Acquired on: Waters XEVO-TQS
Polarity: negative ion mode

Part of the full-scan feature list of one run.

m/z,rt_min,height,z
158.768,12.87,1.7e6,-
119.009,12.87,1.5e6,-
135.079,12.87,1.5e6,-
134.823,12.87,1.5e6,-
158.447,12.87,1.4e6,-
499.143,12.87,1.4e6,-
158.960,12.87,1.3e6,-
227.078,12.87,1.2e6,-
174.773,12.87,1.2e6,-
217.667,12.87,8.1e5,-
146.603,12.91,1.6e6,-
576.084,12.91,1.5e6,-
123.555,12.91,1.4e6,-
151.533,12.91,1.1e6,-
171.316,12.91,9.2e5,-
170.740,12.96,1.7e6,-
200.637,12.96,9.1e5,-
168.755,12.96,9.1e5,-
157.103,12.96,8.8e5,-
479.171,13.00,1.7e6,-
92.631,13.00,1.7e6,-
93.336,13.00,1.6e6,-
136.936,13.00,1.5e6,-
576.596,13.00,1.3e6,-
135.783,13.00,1.3e6,-
174.645,13.00,1.1e6,-
451.646,13.04,1.7e6,-
123.683,13.04,1.6e6,-
158.832,13.04,1.5e6,-
159.024,13.04,1.4e6,-
576.212,13.09,1.4e6,-
217.475,13.13,1.5e6,-
89.110,13.13,1.3e6,-
158.511,13.13,1.3e6,-
124.067,13.13,1.2e6,-
137.192,13.17,1.6e6,-
168.883,13.17,1.6e6,-
137.704,13.17,1.1e6,-
92.567,13.17,1.1e6,-
311.070,13.17,1.0e6,-
264.849,13.22,1.6e6,-
147.115,13.22,1.6e6,-
284.502,13.22,1.5e6,-
227.270,13.22,1.2e6,-
114.464,13.22,1.1e6,-
218.179,13.22,1.1e6,-
339.173,13.22,1.1e6,-
298.650,13.22,9.3e5,-
137.128,13.26,1.7e6,-
119.265,13.26,1.1e6,-
175.221,13.26,8.1e5,-
175.285,13.26,7.5e5,-
136.040,13.31,1.7e6,-
267.218,13.31,1.5e6,-
281.045,13.31,1.3e6,-
275.028,13.31,1.3e6,-
134.951,13.35,1.7e6,-
499.143,13.35,1.5e6,-
171.444,13.35,1.4e6,-
240.842,13.35,1.3e6,-
268.626,13.35,1.2e6,-
293.017,13.35,1.1e6,-
422.264,13.35,1.1e6,-
116.512,13.35,1.0e6,-
283.734,13.39,1.7e6,-
164.722,13.39,1.6e6,-
498.247,13.39,1.4e6,-
180.471,13.39,1.2e6,-
169.203,13.39,1.2e6,-
89.238,13.44,1.3e6,-
146.603,13.44,1.3e6,-
479.107,13.44,1.3e6,-
134.695,13.44,1.2e6,-
264.785,13.48,1.7e6,-
268.882,13.48,1.6e6,-
266.577,13.48,1.6e6,-
632.348,13.48,1.5e6,-
200.701,13.48,1.4e6,-
135.591,13.48,1.2e6,-
95.064,13.48,1.0e6,-
174.709,13.48,9.1e5,-
160.752,13.48,8.3e5,-
169.075,13.53,1.4e6,-
256.526,13.53,1.2e6,-
266.961,13.57,1.5e6,-
123.747,13.57,1.4e6,-
164.978,13.57,1.4e6,-
89.302,13.57,1.1e6,-
253.261,13.57,1.1e6,-
499.271,13.57,8.9e5,-
136.808,13.61,1.7e6,-
265.041,13.61,1.4e6,-
151.533,13.61,1.3e6,-
158.768,13.66,1.6e6,-
159.152,13.66,1.6e6,-
269.202,13.66,1.5e6,-
173.172,13.66,1.5e6,-
266.513,13.66,1.4e6,-
174.901,13.66,1.4e6,-
171.380,13.66,1.3e6,-
576.340,13.66,1.2e6,-
268.690,13.66,1.2e6,-
324.769,13.70,1.4e6,-
151.597,13.70,1.2e6,-
201.150,13.70,1.2e6,-
265.105,13.75,1.6e6,-
298.842,13.75,1.5e6,-
138.088,13.79,1.6e6,-
451.902,13.79,1.4e6,-
268.946,13.79,1.3e6,-
88.726,13.79,1.3e6,-
60.171,13.79,1.2e6,-
125.924,13.79,1.0e6,-
119.265,13.79,9.6e5,-
147.115,13.83,1.6e6,-
171.508,13.83,1.5e6,-
158.639,13.83,1.4e6,-
168.563,13.83,1.2e6,-
146.859,13.88,1.4e6,-
264.785,13.88,1.2e6,-
171.124,13.92,1.7e6,-
284.374,13.92,1.5e6,-
135.719,13.92,1.5e6,-
280.917,13.92,1.4e6,-
284.438,13.92,1.4e6,-
248.716,13.92,1.3e6,-
123.875,13.92,1.1e6,-
339.045,13.92,1.1e6,-
269.266,13.92,1.0e6,-
126.116,13.92,8.8e5,-
116.897,13.97,1.3e6,-
136.744,13.97,1.3e6,-
218.179,14.01,1.4e6,-
135.911,14.01,1.4e6,-
137.896,14.01,9.1e5,-
241.034,14.05,1.6e6,-
116.769,14.05,1.4e6,-
240.970,14.05,1.3e6,-
269.074,14.05,1.2e6,-
158.703,14.10,1.7e6,-
479.107,14.10,1.6e6,-
249.100,14.10,1.6e6,-
479.555,14.10,1.4e6,-
174.901,14.10,1.4e6,-
576.404,14.10,1.2e6,-
123.683,14.10,1.1e6,-
252.941,14.10,1.0e6,-
88.790,14.14,1.7e6,-
256.526,14.14,1.5e6,-
118.945,14.14,1.4e6,-
227.078,14.14,1.3e6,-
117.153,14.14,1.3e6,-
197.180,14.14,7.8e5,-
170.548,14.18,1.6e6,-
123.939,14.18,1.6e6,-
169.075,14.18,1.5e6,-
137.128,14.18,1.4e6,-
146.539,14.18,1.2e6,-
156.591,14.18,1.1e6,-
137.320,14.23,1.5e6,-
171.188,14.23,1.1e6,-
422.200,14.27,1.6e6,-
170.612,14.27,1.4e6,-
293.145,14.27,9.4e5,-
249.164,14.32,1.7e6,-
146.731,14.32,1.4e6,-
268.626,14.32,1.3e6,-
165.234,14.32,9.0e5,-
269.138,14.36,1.7e6,-
200.829,14.36,1.5e6,-
116.640,14.36,1.4e6,-
137.704,14.36,1.2e6,-
136.168,14.36,1.1e6,-
134.631,14.40,1.7e6,-
89.110,14.40,1.6e6,-
174.709,14.40,1.5e6,-
267.218,14.40,1.5e6,-
240.842,14.40,1.5e6,-
264.593,14.40,1.2e6,-
274.900,14.45,1.6e6,-
267.282,14.45,1.5e6,-
59.722,14.45,1.2e6,-
226.886,14.45,1.1e6,-
60.043,14.49,1.2e6,-
264.977,14.54,1.1e6,-
200.701,14.58,9.3e5,-
269.330,14.58,7.8e5,-
172.404,14.62,1.4e6,-
187.193,14.62,9.3e5,-
268.754,14.67,1.1e6,-
169.139,14.67,1.0e6,-
59.402,14.71,9.9e5,-
217.987,14.71,9.1e5,-
